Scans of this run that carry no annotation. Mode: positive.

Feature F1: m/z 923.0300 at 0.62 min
mz	abundance
805.602	6
792.012	7
791.004	7
790.986	9
790.955	6
789.993	100
789.880	5
789.836	5
729.815	7
678.979	8
677.975	76
675.968	10
657.976	11
607.979	5
566.968	7
565.964	30
545.966	14
453.948	19
433.952	10
431.941	5
339.941	12
321.929	19
319.928	10
299.924	6
292.908	6
256.970	9
250.915	13
247.935	21
246.922	11
245.937	9
238.950	8
237.972	9
229.917	10
175.987	15
167.940	9
165.954	6

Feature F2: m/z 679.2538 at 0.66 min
mz	abundance
366.138	17
365.136	100
338.111	17
337.105	41

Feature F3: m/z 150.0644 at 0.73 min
mz	abundance
150.063	90
139.985	6
134.010	5
133.007	4
132.000	11
122.017	10
106.036	22
105.034	100
95.049	4
77.038	10

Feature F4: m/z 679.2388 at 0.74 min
mz	abundance
366.141	26
365.136	100
338.109	8
337.104	45
337.061	5

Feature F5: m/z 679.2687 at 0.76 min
mz	abundance
366.140	22
365.138	100
338.108	14
337.105	60

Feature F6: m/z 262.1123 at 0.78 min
mz	abundance
200.030	55
199.937	93
197.012	59
195.054	72
163.075	90
145.016	79
137.131	100
119.047	93

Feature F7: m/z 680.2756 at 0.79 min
mz	abundance
366.139	11
365.138	100
338.111	5
337.104	39

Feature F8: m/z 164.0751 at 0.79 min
mz	abundance
142.990	63
139.988	31
135.043	25
106.037	24
105.033	100
95.054	25

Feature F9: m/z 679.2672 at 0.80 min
mz	abundance
366.140	20
365.135	100
338.109	17
337.105	62

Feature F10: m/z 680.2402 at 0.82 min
mz	abundance
367.146	8
366.142	23
365.136	100
338.108	10
337.104	58

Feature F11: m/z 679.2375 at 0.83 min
mz	abundance
366.141	27
365.137	100
365.086	5
338.110	11
337.103	26

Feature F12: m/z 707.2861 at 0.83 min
mz	abundance
694.630	5
658.404	6
657.158	11
656.425	8
646.981	6
639.914	7
615.050	6
608.251	8
582.152	7
577.010	10
570.731	8
568.472	7
536.369	7
530.816	7
472.998	12
469.055	8
441.823	7
418.964	7
412.083	5
410.055	6
409.066	9
408.054	6
405.020	6
391.046	6
383.143	6
371.867	8
366.144	26
365.140	100
365.069	13
308.827	6
257.110	10
158.931	5

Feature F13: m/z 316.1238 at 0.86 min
mz	abundance
150.063	12
149.060	100
105.033	11

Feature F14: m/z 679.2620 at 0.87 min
mz	abundance
366.144	27
365.135	100
338.108	13
337.105	49

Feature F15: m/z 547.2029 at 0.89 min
mz	abundance
526.995	5
339.113	5
338.107	16
337.105	100
234.087	5
233.082	17
149.061	6
113.966	4

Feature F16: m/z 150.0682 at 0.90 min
mz	abundance
132.006	4
122.020	6
121.026	6
106.032	9
105.033	100
95.047	8

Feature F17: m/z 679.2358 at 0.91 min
mz	abundance
366.138	20
365.136	100
338.109	10
337.104	67

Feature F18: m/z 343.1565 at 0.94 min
mz	abundance
164.082	10
163.076	100
105.032	23

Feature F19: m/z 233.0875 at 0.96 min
mz	abundance
228.975	12
221.076	14
219.932	16
218.069	31
215.024	56
210.931	22
209.065	100
197.013	43
190.959	13
178.986	12
177.006	13
175.965	17
171.013	15
163.073	19
160.978	12
159.945	12
151.074	14
150.981	13
149.039	16
146.098	11
105.034	64
81.069	12

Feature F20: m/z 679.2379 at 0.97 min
mz	abundance
366.139	22
365.137	100
338.108	7
337.106	66

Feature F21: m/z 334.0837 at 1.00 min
mz	abundance
285.064	6
151.062	5
150.063	19
149.059	100
105.033	22

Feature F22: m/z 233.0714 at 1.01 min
mz	abundance
218.070	33
215.150	12
215.026	34
209.065	100
198.019	18
179.002	34
162.068	25
160.991	24
105.032	66

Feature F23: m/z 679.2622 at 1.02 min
mz	abundance
367.152	4
366.135	21
365.137	100
338.104	11
337.107	60

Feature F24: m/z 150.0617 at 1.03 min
mz	abundance
150.062	42
132.104	6
106.036	30
105.034	100
95.051	10

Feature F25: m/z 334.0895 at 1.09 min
mz	abundance
311.075	4
279.786	5
249.052	5
233.083	5
209.028	5
173.912	4
151.063	5
150.062	15
149.061	100
149.036	11
105.032	14

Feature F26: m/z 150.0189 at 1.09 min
mz	abundance
128.021	10
125.963	7
122.020	12
106.035	11
105.963	9
105.034	100
93.068	8
77.037	20

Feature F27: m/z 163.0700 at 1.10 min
mz	abundance
139.989	21
105.031	100
100.990	9
84.949	12

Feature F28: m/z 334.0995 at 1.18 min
mz	abundance
334.100	15
150.061	6
149.061	100
105.032	11

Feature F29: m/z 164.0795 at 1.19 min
mz	abundance
164.081	21
145.108	5
144.018	8
119.977	8
105.033	100

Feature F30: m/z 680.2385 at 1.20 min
mz	abundance
366.138	26
365.136	100
364.965	5
338.112	19
337.104	49

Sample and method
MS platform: maXis
This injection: run type: blank
Study: Danone fermentation study
MassIVE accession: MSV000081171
